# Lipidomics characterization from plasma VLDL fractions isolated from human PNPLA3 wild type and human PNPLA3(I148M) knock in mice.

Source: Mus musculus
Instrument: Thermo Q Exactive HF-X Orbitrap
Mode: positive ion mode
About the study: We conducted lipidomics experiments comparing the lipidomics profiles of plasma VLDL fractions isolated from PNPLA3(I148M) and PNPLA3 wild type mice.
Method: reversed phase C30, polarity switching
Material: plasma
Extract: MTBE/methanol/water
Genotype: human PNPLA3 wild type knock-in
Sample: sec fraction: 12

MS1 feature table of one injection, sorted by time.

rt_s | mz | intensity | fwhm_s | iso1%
1460 | 309.1536 | 1.4e5 | 17 | -
1460 | 225.2073 | 1.4e5 | 5 | -
1460 | 361.2330 | 1.4e5 | 10 | -
1461 | 339.1390 | 4.4e5 | 239 | -
1461 | 204.1595 | 2.2e5 | 144 | -
1461 | 735.6382 | 2.0e5 | 64 | -
1461 | 765.7198 | 1.9e5 | 34 | -
1461 | 304.1211 | 1.7e5 | 29 | -
1461 | 285.1921 | 1.4e5 | 8 | -
1461 | 343.2345 | 1.1e5 | 8 | -
1461 | 685.5897 | 1.0e5 | 10 | -
1461 | 363.3104 | 2.9e5 | 181 | -
1461 | 875.7553 | 1.6e5 | 24 | -
1461 | 332.1488 | 1.6e5 | 10 | -
1461 | 357.1518 | 1.5e5 | 12 | -
1462 | 551.2409 | 3.2e5 | 146 | -
1463 | 321.2644 | 2.1e5 | 42 | -
1463 | 686.6555 | 1.8e5 | 71 | -
1463 | 349.2344 | 1.6e5 | 22 | -
1463 | 203.1504 | 1.4e5 | 11 | -
1463 | 689.6443 | 1.4e5 | 11 | -
1463 | 299.2194 | 1.3e5 | 20 | -
1464 | 668.6178 | 1.7e5 | 29 | -
1464 | 440.3140 | 1.7e5 | 26 | -
1465 | 320.2559 | 1.8e5 | 59 | -
1465 | 228.1457 | 1.5e5 | 29 | -
1465 | 280.2573 | 1.4e5 | 7 | -
1465 | 563.5343 | 1.4e5 | 5 | -
1466 | 305.1573 | 1.7e5 | 35 | -
1466 | 297.1922 | 1.6e5 | 4 | -
1466 | 801.4954 | 1.5e5 | 12 | -
1467 | 814.7150 | 3.0e5 | 143 | -
1467 | 259.1401 | 3.0e5 | 152 | -
1467 | 573.9007 | 1.9e5 | 10 | -
1467 | 706.6426 | 1.6e5 | 4 | -
1467 | 293.2084 | 1.3e5 | 10 | -
1468 | 524.3676 | 2.0e5 | 73 | -
1468 | 209.1649 | 1.9e5 | 123 | -
1468 | 798.7207 | 1.7e5 | 10 | -
1468 | 211.1441 | 1.6e5 | 23 | -
1468 | 242.1248 | 1.4e5 | 27 | -
1468 | 335.9783 | 1.3e5 | 6 | -
1468 | 1007.8644 | 4.4e5 | 144 | -
1468 | 251.1366 | 1.6e5 | 8 | -
1468 | 245.1361 | 1.5e5 | 46 | -
1468 | 1071.9405 | 1.4e5 | 9 | -
1469 | 419.3151 | 1.8e5 | 8 | -
1469 | 791.6902 | 1.7e5 | 24 | -
1469 | 362.3031 | 1.1e5 | 8 | -
1470 | 222.1713 | 1.3e5 | 4 | -
1471 | 726.6116 | 3.2e5 | 143 | -
1471 | 276.1569 | 1.6e5 | 6 | -
1472 | 248.1869 | 2.2e5 | 219 | -
1472 | 453.3255 | 2.0e5 | 55 | -
1472 | 361.2330 | 1.6e5 | 9 | -
1472 | 743.6781 | 1.4e5 | 24 | -
1472 | 263.1117 | 1.4e5 | 17 | -
1473 | 518.2600 | 2.1e5 | 48 | -
1473 | 224.1502 | 1.7e5 | 30 | -
1473 | 288.1301 | 1.5e5 | 30 | -
1473 | 725.6883 | 1.4e5 | 10 | -
1473 | 1022.1024 | 1.3e5 | 10 | -
1473 | 311.2079 | 1.1e5 | 10 | -
1474 | 986.8899 | 3.7e5 | 145 | -
1474 | 685.4363 | 3.6e5 | 144 | -
1474 | 705.5912 | 2.7e5 | 144 | -
1474 | 291.2540 | 1.9e5 | 11 | -
1474 | 1042.0273 | 1.8e5 | 71 | -
1474 | 831.7099 | 1.5e5 | 7 | -
1474 | 600.4690 | 1.5e5 | 7 | -
1474 | 257.0704 | 1.3e5 | 8 | -
1474 | 284.1969 | 1.3e5 | 6 | -
1475 | 440.3144 | 1.8e5 | 7 | -
1475 | 815.7178 | 1.5e5 | 14 | -
1475 | 293.1721 | 1.5e5 | 9 | -
1475 | 409.3719 | 1.3e5 | 10 | -
1475 | 432.2806 | 1.8e5 | 45 | -
1475 | 365.1554 | 1.4e5 | 12 | -
1475 | 233.1009 | 1.3e5 | 8 | -
1476 | 373.1833 | 2.0e5 | 81 | -
1476 | 281.1722 | 1.7e5 | 41 | -
1476 | 257.1361 | 1.6e5 | 22 | -
1476 | 740.7009 | 1.5e5 | 12 | -
1476 | 327.2021 | 1.3e5 | 8 | -
1477 | 333.1881 | 4.2e5 | 152 | -
1477 | 233.0785 | 3.0e5 | 160 | -
1477 | 293.2085 | 1.6e5 | 14 | -
1477 | 286.1341 | 1.4e5 | 22 | -
1477 | 233.2012 | 1.3e5 | 8 | -
1479 | 219.1450 | 3.0e5 | 146 | -
1479 | 264.1812 | 1.4e5 | 24 | -
1480 | 1126.1222 | 1.9e5 | 85 | -
1480 | 252.1811 | 1.7e5 | 15 | -
1480 | 681.5826 | 1.4e5 | 4 | -
1481 | 432.2382 | 1.7e5 | 57 | -
1481 | 257.1144 | 1.5e5 | 22 | -
1481 | 229.1048 | 1.4e5 | 11 | -
1482 | 210.0851 | 1.9e5 | 140 | -
1482 | 381.3405 | 1.5e5 | 16 | -
1482 | 293.1722 | 1.4e5 | 8 | -
1482 | 357.1519 | 1.4e5 | 20 | -
1483 | 299.2192 | 1.1e5 | 4 | -
1484 | 279.1063 | 3.8e5 | 238 | -
1484 | 265.1269 | 2.9e5 | 111 | -
1484 | 1043.0301 | 1.7e5 | 57 | -
1484 | 254.1611 | 1.7e5 | 48 | -
1484 | 203.1504 | 1.6e5 | 14 | -
1484 | 477.4784 | 1.5e5 | 24 | -
1484 | 285.1920 | 1.5e5 | 10 | -
1484 | 476.3073 | 1.4e5 | 9 | -
1484 | 219.1241 | 1.3e5 | 7 | -
1485 | 1098.0903 | 2.5e5 | 123 | -
1485 | 830.7102 | 2.1e5 | 66 | -
1485 | 275.1467 | 1.9e5 | 35 | -
1485 | 1049.1306 | 1.5e5 | 12 | -
1485 | 245.1608 | 1.2e5 | 20 | -
1486 | 308.2432 | 2.4e5 | 146 | -
1486 | 278.2690 | 1.8e5 | 65 | -
1486 | 293.1971 | 1.7e5 | 18 | -
1486 | 1127.1249 | 1.7e5 | 38 | -
1486 | 210.1044 | 1.6e5 | 6 | -
1486 | 335.9781 | 1.5e5 | 16 | -
1486 | 357.1882 | 1.4e5 | 13 | -
1488 | 280.0966 | 3.3e5 | 248 | -
1488 | 420.3319 | 1.7e5 | 7 | -
1488 | 208.1545 | 1.4e5 | 5 | -
1489 | 252.1811 | 1.5e5 | 7 | -
1489 | 691.6125 | 1.5e5 | 17 | -
1489 | 443.1830 | 4.7e5 | 144 | -
1489 | 207.1493 | 1.9e5 | 15 | -
1489 | 571.4617 | 1.9e5 | 60 | -
1489 | 224.7807 | 1.7e5 | 33 | -
1489 | 969.8902 | 1.7e5 | 6 | -
1489 | 325.2599 | 1.6e5 | 26 | -
1489 | 242.1862 | 1.6e5 | 7 | -
1489 | 332.1488 | 1.6e5 | 14 | -
1489 | 218.1081 | 1.6e5 | 9 | -
1489 | 392.2877 | 1.4e5 | 10 | -
1490 | 735.6379 | 1.8e5 | 24 | -
1491 | 263.1866 | 1.9e5 | 20 | -
1491 | 668.6182 | 1.7e5 | 13 | -
1491 | 549.5381 | 1.6e5 | 10 | -
1491 | 263.0816 | 1.5e5 | 28 | -
1491 | 288.2533 | 1.3e5 | 12 | -
1491 | 309.1533 | 1.2e5 | 5 | -
1492 | 287.1466 | 2.8e5 | 127 | -
1492 | 262.0503 | 2.5e5 | 193 | -
1492 | 273.1312 | 1.8e5 | 7 | -
1492 | 263.1115 | 1.6e5 | 17 | -
1492 | 228.1457 | 1.5e5 | 9 | -
1492 | 369.2612 | 1.5e5 | 8 | -
1492 | 233.2013 | 1.2e5 | 6 | -
1493 | 291.2538 | 1.6e5 | 14 | -
1493 | 993.0685 | 1.5e5 | 18 | -
1493 | 424.2823 | 1.4e5 | 10 | -
1493 | 354.2851 | 1.3e5 | 8 | -
1494 | 210.0985 | 2.0e5 | 218 | -
1494 | 875.7561 | 1.7e5 | 20 | -
1494 | 430.3641 | 1.7e5 | 14 | -
1494 | 466.3759 | 1.6e5 | 22 | -
1494 | 440.3141 | 1.5e5 | 17 | -
1494 | 272.1856 | 1.5e5 | 16 | -
1494 | 743.6778 | 1.2e5 | 10 | -
1495 | 638.6279 | 1.7e5 | 20 | -
1495 | 309.1673 | 1.7e5 | 13 | -
1495 | 965.0367 | 1.3e5 | 13 | -
1495 | 216.1595 | 1.2e5 | 8 | -
1496 | 266.1728 | 3.1e5 | 146 | -
1496 | 476.3072 | 1.6e5 | 12 | -
1496 | 321.1664 | 1.4e5 | 12 | -
1496 | 499.4036 | 1.4e5 | 6 | -
1496 | 368.3157 | 1.3e5 | 5 | -
1496 | 378.3212 | 1.9e5 | 36 | -
1496 | 667.6627 | 1.8e5 | 26 | -
1496 | 229.1048 | 1.8e5 | 14 | -
1496 | 222.1714 | 1.6e5 | 16 | -
1496 | 831.7096 | 1.4e5 | 11 | -
1496 | 293.2088 | 1.4e5 | 11 | -
1497 | 215.1755 | 2.4e5 | 147 | -
1497 | 320.1466 | 1.6e5 | 5 | -
1497 | 212.1397 | 1.3e5 | 6 | -
1497 | 313.2345 | 1.1e5 | 10 | -
1498 | 299.1097 | 4.6e5 | 150 | -
1498 | 272.1548 | 3.5e5 | 147 | -
1498 | 261.1962 | 1.9e5 | 73 | -
1498 | 261.2424 | 1.7e5 | 20 | -
1498 | 413.3238 | 1.6e5 | 20 | -
1498 | 1021.0998 | 1.6e5 | 31 | -
1498 | 264.1812 | 1.5e5 | 10 | -
1498 | 281.2335 | 1.2e5 | 9 | -
1499 | 321.2642 | 1.4e5 | 3 | -
1500 | 277.2021 | 1.8e5 | 70 | -
1500 | 475.3934 | 1.6e5 | 11 | -
1500 | 252.1813 | 1.4e5 | 15 | -
1501 | 719.6504 | 2.4e5 | 83 | -
1501 | 258.1562 | 2.1e5 | 10 | -
1501 | 533.5410 | 1.4e5 | 8 | -
1501 | 353.2297 | 1.4e5 | 7 | -
1502 | 279.1577 | 1.7e5 | 21 | -
1502 | 284.1971 | 1.4e5 | 15 | -
